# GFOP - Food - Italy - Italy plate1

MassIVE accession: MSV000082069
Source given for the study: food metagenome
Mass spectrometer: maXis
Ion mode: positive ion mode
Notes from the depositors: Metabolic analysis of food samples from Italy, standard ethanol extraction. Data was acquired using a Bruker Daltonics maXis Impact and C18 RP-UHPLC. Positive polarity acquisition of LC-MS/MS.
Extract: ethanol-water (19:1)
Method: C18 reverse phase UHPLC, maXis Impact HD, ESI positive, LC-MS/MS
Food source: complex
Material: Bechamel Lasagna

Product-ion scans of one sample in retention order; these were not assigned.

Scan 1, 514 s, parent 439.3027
439.3026 100
285.2410 49
155.0667 17
286.2445 10
229.2145 4
211.2049 3
307.2224 2
95.0848 2
247.2268 2
109.0995 1
156.0702 1
287.2465 1
229.1817 1
81.0699 1

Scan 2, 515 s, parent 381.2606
379.2818 100
381.2612 23
243.1942 3
271.2277 2
159.1138 2
157.1000 2

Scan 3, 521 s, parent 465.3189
465.3179 100
293.2052 8
311.2588 8
155.0708 7
321.2462 7
173.1173 4
377.2658 3

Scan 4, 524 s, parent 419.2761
419.2769 100
337.2711 11
338.2763 7
359.2559 5

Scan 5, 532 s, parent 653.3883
653.3878 100
413.1762 33
409.2549 16
241.2134 15
184.0720 10
414.1846 8
449.2890 7
227.0862 7
453.2080 6
267.1154 5
450.2894 5
650.4218 4
245.1378 3
651.4924 3
242.2189 3
415.1763 3
650.4677 3
651.4429 2

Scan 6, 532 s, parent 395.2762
395.2756 100
257.2120 12
173.1151 7
201.1455 5
258.2150 5

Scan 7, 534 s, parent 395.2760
395.2763 100
257.2073 14
173.1156 14
174.9886 5
258.2147 4
189.0035 4
279.1934 3
117.0887 2
158.9945 2
285.2393 2
191.0218 2
190.9998 2
177.0036 2
201.1833 2
183.1750 2
142.9984 2
130.9987 2
173.0121 2

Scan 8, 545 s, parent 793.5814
421.2919 100
395.2761 26
422.2949 25
184.0713 19
396.2805 6
409.2547 5
423.2986 4

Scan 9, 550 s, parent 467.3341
467.3333 100
313.2728 55
155.0664 23
314.2751 10
465.3150 5
257.2483 4
239.2367 3
335.2562 3
117.0523 2
285.2404 2
336.2581 2
315.2765 2
109.0989 2
156.0674 1
85.1020 1
257.2107 1

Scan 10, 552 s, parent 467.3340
467.3344 100
465.3179 29
313.2703 22
285.2401 17
95.0861 9
181.0804 8
227.1996 7
286.2472 5
177.0936 5
314.2771 5
155.0705 4
160.0719 4
81.0675 4
446.3744 3
270.2810 3
211.2049 3

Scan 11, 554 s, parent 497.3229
497.3240 100
184.0711 31
495.3647 9
387.2850 8
409.2688 7
145.0837 6
229.1852 5
201.1498 5
494.3528 4
159.1163 4
217.1539 3
107.0863 3

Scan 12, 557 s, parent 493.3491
493.3494 100
339.2899 21
155.0653 15
184.0724 7
340.2938 4
491.3288 3
311.2612 3
361.2689 3
121.0996 2
341.3007 2
95.0857 2

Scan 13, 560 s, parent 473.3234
473.3225 100
339.2878 19
335.2592 10
173.1172 6
109.0985 6
307.1133 5

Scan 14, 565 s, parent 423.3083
423.3080 100
229.1789 15
170.1540 8
250.2527 8
201.1471 5
282.2793 5
257.2053 5
184.0736 5
251.1593 5
107.0834 5
163.1448 4
145.0832 4
81.0709 4
135.1156 3
173.1565 3
230.1844 3
95.0830 3
155.1411 3

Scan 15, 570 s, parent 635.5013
635.5004 100
633.5050 44
184.0709 9
633.1471 8
633.4362 8
383.3141 7
337.2708 6
355.2809 6
439.3743 4
377.2652 3
461.3643 3
155.1393 2
597.4159 2
411.3399 2
353.2699 2
433.3208 2
632.4708 2
335.2189 2

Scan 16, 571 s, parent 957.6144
337.2725 100
353.2676 49
615.4984 40
338.2758 22
279.2308 18
616.5032 18
354.2704 12
261.2195 10
777.5516 9
335.2578 8
633.5055 6
263.2354 5
339.2846 5
617.5040 4
280.2333 4
759.5425 4
491.3694 4
778.5547 3

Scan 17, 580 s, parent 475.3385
475.3394 100
173.1171 10
337.2769 8
243.1956 4

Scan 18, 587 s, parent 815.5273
815.5286 100
184.0718 62
535.2894 11
521.3091 7
185.0744 4
631.5645 3
812.6163 2
650.4758 2
672.4614 2
522.3128 2
536.2944 2
813.5303 2
690.6377 2
632.5815 2
813.5853 2
338.2794 1
186.0725 1
317.2076 1

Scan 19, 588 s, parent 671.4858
671.4863 100
335.2179 17
264.2672 8
391.2449 6
336.2213 3
669.4704 2
184.0724 2
146.9814 2
337.2715 2
492.4777 2
467.4094 2
392.2510 2
252.2645 2
265.2720 1
383.3119 1
355.2850 1
489.3893 1
654.5273 1

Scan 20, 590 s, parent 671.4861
671.4864 100
264.2682 25
335.2166 13
669.4705 11
391.2475 8
184.0718 7
146.9802 5
265.2705 5
467.4108 5
282.2793 4
492.4787 4
355.2815 4
613.3835 4
252.2647 2
336.2206 2
489.3888 2
338.2779 2
383.3116 2

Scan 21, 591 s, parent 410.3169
151.0736 100
191.1054 24
150.0664 23
189.0896 18
203.1069 10
152.0777 10
135.1151 7
190.0960 6
81.0691 6
206.1283 5
163.0717 5
205.1228 5
109.0988 5
217.1195 5
177.0899 4
121.0998 4
149.1330 4
133.0988 4

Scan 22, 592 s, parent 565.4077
565.4070 100
563.3926 72
447.3087 16
477.3554 12
293.2086 11
282.2794 11
310.3093 11
271.1920 10
455.3717 7
475.3398 7
295.2227 6
327.3358 6
159.1144 5
243.1581 5
175.1441 5
299.3058 5
323.2538 5
185.1313 4

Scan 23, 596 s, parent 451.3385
451.3388 100
250.2524 16
282.2780 9
198.1815 8
285.2355 5
196.1390 3
251.2574 3

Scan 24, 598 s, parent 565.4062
563.3920 100
565.4069 41
321.2398 23
310.3103 16
271.1944 14
282.2804 13
475.3402 12
447.3096 8
243.1567 7
127.1115 5
327.3347 5
477.3556 5
299.2197 5
293.2080 4
299.3045 4
476.3474 4
309.3283 4
283.2776 4

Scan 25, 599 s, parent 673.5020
673.5020 100
184.0720 28
337.2336 16
393.2603 6
671.4846 3
338.2378 3
337.2717 2
394.2650 1
185.0746 1
355.2835 1
124.9985 1

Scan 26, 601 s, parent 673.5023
184.0719 100
673.5021 64
337.2336 8
671.4851 6
393.2626 5
185.0756 4
124.9977 2

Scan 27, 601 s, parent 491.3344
491.3314 100
381.3011 25
297.2058 11
299.2155 9
271.1900 9
353.2721 8
382.2978 8
155.1416 8
403.2853 7
489.3936 7
319.1898 6
321.1942 5
341.3058 5
278.2885 5
411.3452 5
135.1159 4

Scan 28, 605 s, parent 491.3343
491.3346 100
409.3305 17
187.0968 10
381.2995 9
209.0788 8
403.2812 6
431.3168 6
133.0979 5
265.2502 4
266.2549 4
410.3346 4
382.3085 4
123.1178 3
215.1301 3

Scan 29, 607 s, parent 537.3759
537.3777 100
411.3469 43
282.2767 39
433.3255 31
215.1275 23
535.3560 21
281.1335 15
123.1164 12
412.3517 11
355.2843 9
239.2372 7
337.2733 7
434.3341 7
283.2769 7
264.2677 6
183.1748 5
201.1490 5
405.2875 5

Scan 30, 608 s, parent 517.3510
517.3501 100
407.3170 24
215.1265 17
429.2954 14
408.3171 10
237.1079 6
347.1779 5
430.2990 4
184.0735 4
257.1734 4
369.2991 3
263.2354 3
216.1279 3
515.3840 3
243.1531 3
327.2548 3
109.0998 2
409.3197 2

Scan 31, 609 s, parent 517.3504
517.3494 100
407.3159 33
215.1232 27
408.3181 15
243.1599 10
184.0710 9
429.2939 8
237.1115 8
430.3072 7
515.3727 7
257.1726 7
341.2656 6
369.3028 6
383.3131 6
258.1712 6
347.1776 6
95.0821 5
123.1130 5

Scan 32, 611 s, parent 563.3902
563.3929 100
282.2790 34
310.3089 30
437.3608 30
459.3437 16
561.3768 12
281.1329 9
438.3679 8
215.1280 7
561.4254 6
283.2774 6
209.1153 6
135.1175 6
281.2947 6
299.3052 6
123.1154 5
265.2524 5
409.3297 5

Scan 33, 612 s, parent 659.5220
659.5224 100
184.0707 29
355.2825 11
377.2641 7
521.4517 6
657.4299 5
437.3628 4
327.2519 4
337.2356 4
411.3453 3
522.4614 3
438.3710 3
641.4481 3
265.2542 3
543.4418 3
155.1416 2
353.2750 2
383.3174 2

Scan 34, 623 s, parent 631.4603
231.1398 100
259.1715 68
355.2836 47
383.3137 29
629.4955 26
523.4645 17
375.2195 13
260.1757 13
356.2897 13
203.1083 12
232.1433 11
495.4397 11
95.0864 9
299.2204 8
231.1785 7
287.2000 7
403.2482 7
543.4095 6

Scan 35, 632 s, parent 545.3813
545.3812 100
243.1577 29
435.3446 23
265.1379 21
407.3205 20
457.3236 12
369.2955 8
99.0792 8
313.2727 7
542.4415 7
383.3046 6
95.0832 6
353.2723 6
397.3310 5
436.3499 5
398.3352 5
429.3000 5
163.1472 5

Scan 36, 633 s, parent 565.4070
565.4072 100
439.3796 42
282.2768 31
310.3088 28
461.3604 23
563.3979 18
440.3838 16
437.3587 14
309.1639 13
271.1899 12
462.3638 11
243.1601 10
155.1416 10
563.4664 10
337.1968 9
327.3341 8
299.3008 8
313.2705 8

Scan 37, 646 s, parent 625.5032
622.0290 100
623.0324 26
540.0054 16
477.9880 6
558.0139 5
353.2690 5
327.2514 4
541.0081 3
393.9692 3
475.9934 3
622.4725 3
455.9849 3
413.9729 2
415.9726 2
351.9591 2
331.9567 2

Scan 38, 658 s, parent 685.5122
259.1713 100
409.3308 18
260.1748 17
403.2510 8
547.4724 6
287.2026 6
410.3359 5
597.4559 5
231.1762 5
261.1705 5
333.2086 4
277.1803 3
383.3145 3
339.2892 3
407.3162 3
575.5009 3
95.0853 3
285.1866 2

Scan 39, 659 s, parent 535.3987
535.3978 100
262.2515 26
282.2780 23
533.4150 14
280.2616 8
369.2982 8
397.3318 7
425.3636 6
271.1949 5
283.2806 5
391.2849 5
299.3031 5
411.3404 5
419.3163 5
263.2556 5
281.2980 5
313.2394 4
155.1399 4

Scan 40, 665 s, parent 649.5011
649.5004 100
647.4865 94
355.2827 11
646.4811 9
293.2078 8
533.4185 6
321.2401 6
531.4041 6
327.2521 4
449.3237 4
383.3164 4
447.3036 4
295.2224 4
475.3379 4
561.4519 3
356.2870 3
377.2624 3
409.3299 3

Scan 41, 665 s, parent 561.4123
561.4125 100
451.3793 21
262.2507 15
257.1734 10
282.2778 8
473.3648 7
293.1730 6
271.1888 6
395.3146 6
559.4311 6
279.1567 6
263.2510 5
310.3094 4
559.5211 4
452.3778 4
437.3592 4
409.3288 3
417.2932 3

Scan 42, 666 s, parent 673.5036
673.5017 100
671.4877 89
184.0719 83
273.1874 57
383.3170 16
355.2851 13
245.1552 12
274.1888 12
289.1752 10
291.1941 10
303.2302 9
132.1026 7
301.2181 7
629.3739 7
445.2920 6
585.4495 6
384.3141 6
317.2061 6

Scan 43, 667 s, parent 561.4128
561.4139 100
451.3765 14
310.3092 9
282.2821 8
127.1109 8
297.2046 7
465.3887 6
559.5236 6
262.2510 5
559.4098 5
369.2981 5
257.1728 4
487.3739 3

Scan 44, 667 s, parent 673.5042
671.4864 100
673.5014 76
273.1871 60
184.0724 55
245.1570 42
259.1724 20
383.3151 20
287.2020 16
274.1889 16
289.1757 10
246.1618 10
445.2966 7
583.4341 7
411.3469 7
557.4230 7
381.2979 6
384.3187 6
585.4488 6

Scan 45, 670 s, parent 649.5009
647.4859 100
649.5009 78
293.2075 14
355.2840 10
559.4335 9
419.2771 7
561.4496 5
381.2999 5
321.2386 4
295.2226 4
421.2917 3
560.4338 3
294.2116 3
327.2510 2
537.4490 2
383.3163 2
377.2660 2
562.4521 2

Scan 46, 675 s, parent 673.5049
673.5022 100
273.1877 55
184.0715 26
319.2249 13
383.3149 12
274.1906 10
355.2845 10
585.4497 9
445.2933 7
245.1559 6
587.4651 5
353.2680 5
321.2390 4
381.2966 4
384.3181 4
275.1903 4
586.4540 4
145.0844 4

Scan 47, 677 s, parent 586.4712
271.1883 100
439.3792 88
299.2207 66
383.3141 51
355.2848 36
440.3809 36
127.1097 18
384.3187 13
272.1942 13
155.1429 12
300.2241 12
327.2525 12
109.1017 10
356.2825 10
239.2337 9
211.2062 8
558.0158 7
183.1727 6

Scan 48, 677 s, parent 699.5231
273.1876 100
645.3668 42
299.2052 26
699.5159 24
409.3330 19
646.3733 18
274.1897 17
410.3367 10
417.2621 10
245.1908 8
383.3162 8
145.0845 6
339.2903 6
575.5023 6
549.4924 6
275.1906 6
313.2729 5
611.4594 5

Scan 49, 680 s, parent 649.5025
647.4863 100
649.5016 75
355.2845 36
293.2057 12
383.3151 11
381.3008 8
407.3135 7
547.4698 6
563.4645 5
356.2859 5
95.0849 4
559.4368 4
537.4789 4
465.3902 4
109.0992 3
562.4485 3
419.2733 3
561.4525 3

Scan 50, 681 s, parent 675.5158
675.5174 100
673.5020 60
184.0717 18
319.2255 6
587.4643 5
321.2407 5
381.2963 4
355.2847 4
588.4703 4
447.3087 4
419.2744 4
291.1910 4
293.2076 3
417.2617 3
445.2884 3
585.4492 3
409.3271 3
383.3159 3

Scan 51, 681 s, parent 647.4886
647.4885 100
293.2089 11
559.4324 9
383.3150 7
355.2878 5
419.2720 4
645.4752 4
537.4846 3
560.4415 3
384.3142 3
465.3898 2
123.1173 2
294.2109 2
365.2270 2
391.2695 2
369.2991 2
576.4360 2
321.2389 2

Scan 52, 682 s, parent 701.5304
701.5330 100
699.5179 70
407.3141 13
273.1881 9
577.5167 9
409.3301 8
319.2195 8
381.3006 6
611.4641 5
576.5078 5
417.2628 4
613.4808 4
408.3168 4
321.2416 4
293.2134 4
291.1913 4
445.2950 4
109.1020 3

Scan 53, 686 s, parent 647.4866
647.4886 100
493.4243 13
515.4014 12
383.3150 11
537.4902 10
369.3019 8
155.0663 6
494.4301 6
155.1406 5
381.2999 5
405.3017 4
355.2844 4
475.3339 4
516.4182 4
365.2322 3
645.4698 3
559.4679 3
538.4880 3

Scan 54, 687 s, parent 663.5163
663.5176 100
661.5029 61
184.0734 11
660.5221 10
495.2693 8
439.2039 7
381.3011 7
409.3354 7
369.2984 6
295.2244 6
551.3159 6
383.3110 6
573.4880 6
407.3184 6
575.4626 5
574.4913 5
149.1300 4
384.3239 4

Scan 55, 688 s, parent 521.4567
521.4597 100
149.1317 25

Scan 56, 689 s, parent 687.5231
687.5190 100
259.1718 37
287.2039 27
383.3165 16
411.3434 11
260.1760 10
273.1850 9
685.4368 9
599.4702 9
384.3173 7
288.2037 7
547.4711 7
319.2217 7
685.5472 6
412.3514 6
445.2932 6
369.3000 6
571.4429 6

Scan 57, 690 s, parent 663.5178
663.5178 100
661.5003 45
383.3147 14
369.2989 12
405.2989 12
261.2235 9
660.5261 9
184.0707 7
407.2787 7
311.2926 6
370.3012 5
575.4578 5
408.2757 5
149.1295 4
406.3000 4
293.2075 4
573.4459 4
573.4920 4

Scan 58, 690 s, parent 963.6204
963.6240 100
309.2765 14
961.6509 5
960.6801 3
310.2821 3

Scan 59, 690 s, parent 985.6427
985.6380 100
309.2762 16
898.0811 6
310.2839 4

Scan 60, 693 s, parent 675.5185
675.5170 100
673.5031 23
293.2072 12
184.0709 11
383.3150 7
447.3053 6
559.4332 5
321.2365 4
355.2832 4
409.3304 3
384.3177 2
505.3826 2
587.4672 2
295.2250 2
405.2950 2
419.2764 2
560.4368 2
503.3728 2

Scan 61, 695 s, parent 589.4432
589.4437 100
479.4097 14
587.5505 10
587.4688 9
285.2018 8
501.3877 6
480.4162 5
265.2595 4
409.3384 4
431.3177 4
299.2193 3

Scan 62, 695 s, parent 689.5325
689.5323 100
287.2031 60
687.5170 41
259.1713 28
383.3157 16
288.2060 11
309.2026 8
599.4689 7
601.4785 7
411.3452 6
431.2824 6
384.3209 5
321.2393 5
289.2007 4
547.4704 4
602.4803 4
260.1735 4
319.2255 4

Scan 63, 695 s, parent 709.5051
709.5049 100
327.1972 14
639.4923 11
453.2682 9
299.1636 8
621.4575 7
640.4992 6
622.4595 5
645.5078 5
287.2021 4
425.2347 4
328.1990 3
383.3133 3
411.3496 2
300.1669 2
355.2855 2
454.2697 2
646.5093 2

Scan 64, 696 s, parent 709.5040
709.5082 100
287.2036 54
639.4942 26
327.1944 25
409.3305 14
621.4531 11
640.5016 11
259.1690 9
431.2843 8
622.4624 7
299.1653 6
453.2673 6
706.5831 6
707.5481 6
645.5074 5
706.5393 5
355.2857 4
288.2120 4

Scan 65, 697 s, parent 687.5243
287.2032 100
687.5181 95
383.3154 46
259.1708 36
601.4806 21
288.2081 17
431.2838 16
411.3432 15
547.4747 14
355.2822 14
599.4641 13
259.2081 12
319.2255 12
685.5488 11
384.3188 10
433.2923 10
579.5022 9
685.4582 8

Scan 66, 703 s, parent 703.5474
703.5475 100
701.5334 80
293.2078 8
613.4822 6
319.2237 6
295.2223 5
409.3319 5
419.2759 5
421.2923 5
615.4954 4
383.3126 3
614.4868 3
445.2903 2
422.2950 2
700.5186 2
616.4984 2
431.3106 2
420.2817 2

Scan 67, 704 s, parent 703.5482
701.5333 100
703.5474 90
319.2243 13
613.4811 7
445.2930 7
409.3281 6
421.2910 5
293.2068 5
615.4939 5
295.2230 4
320.2289 4
383.3149 4
419.2728 3
321.2367 2
614.4848 2
431.3145 2
446.2954 2

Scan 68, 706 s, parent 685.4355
685.4372 100
410.3354 2
381.2982 1
132.1000 1
382.3054 1
409.3322 1
383.3167 1
411.3493 1
576.5087 1
408.3170 1

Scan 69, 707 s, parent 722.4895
685.4363 100
607.3921 77
551.3284 68
663.4547 59
495.2653 53
608.3945 29
552.3317 29
664.4567 28
686.4403 26
496.2692 18
439.2036 10
609.3983 8
665.4631 5
553.3362 4
497.2717 3
440.2080 2

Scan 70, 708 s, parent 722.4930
551.3290 100
607.3911 96
495.2658 77
663.4554 73
685.4378 66
608.3951 37
552.3303 37
664.4581 32
496.2696 25
686.4408 20
439.2048 13
609.3961 8
553.3353 6
665.4574 5
497.2712 5
440.2079 3

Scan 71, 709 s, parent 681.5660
383.3165 100
407.3150 66
551.3271 63
575.5038 52
663.4515 49
495.2664 42
607.3941 42
678.5346 41
381.2990 36
409.3317 33
384.3180 22
552.3288 22
439.2012 22
608.3961 20
664.4604 18
576.5029 14
496.2701 14
313.2710 12

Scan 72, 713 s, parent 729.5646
729.5632 100
727.5482 80
319.2239 13
685.4362 10
321.2415 8
445.2926 7
686.4396 7
639.4965 6
409.3326 5
447.3052 5
320.2257 3
641.5031 3
640.4979 2
265.2509 2
448.3099 2
273.1850 2
410.3365 2
642.5142 2

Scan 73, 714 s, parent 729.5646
729.5645 100
727.5497 46
321.2370 7
685.4374 6
319.2225 5
447.3090 5
409.3346 4
273.1853 4
641.5104 3
686.4349 3
639.4955 3
445.2928 3
437.3624 2
317.2076 2
642.5182 2
431.3102 2
410.3380 1
411.3434 1

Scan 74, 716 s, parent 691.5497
691.5493 100
689.5324 67
601.4815 4
603.5011 4
395.3111 4
321.2395 3
323.2557 3
397.3286 3
449.3218 3
295.2262 3
411.3429 3
369.2993 3
581.5121 3
293.2056 3
602.4902 3
447.3094 2
421.2887 2
383.3130 2
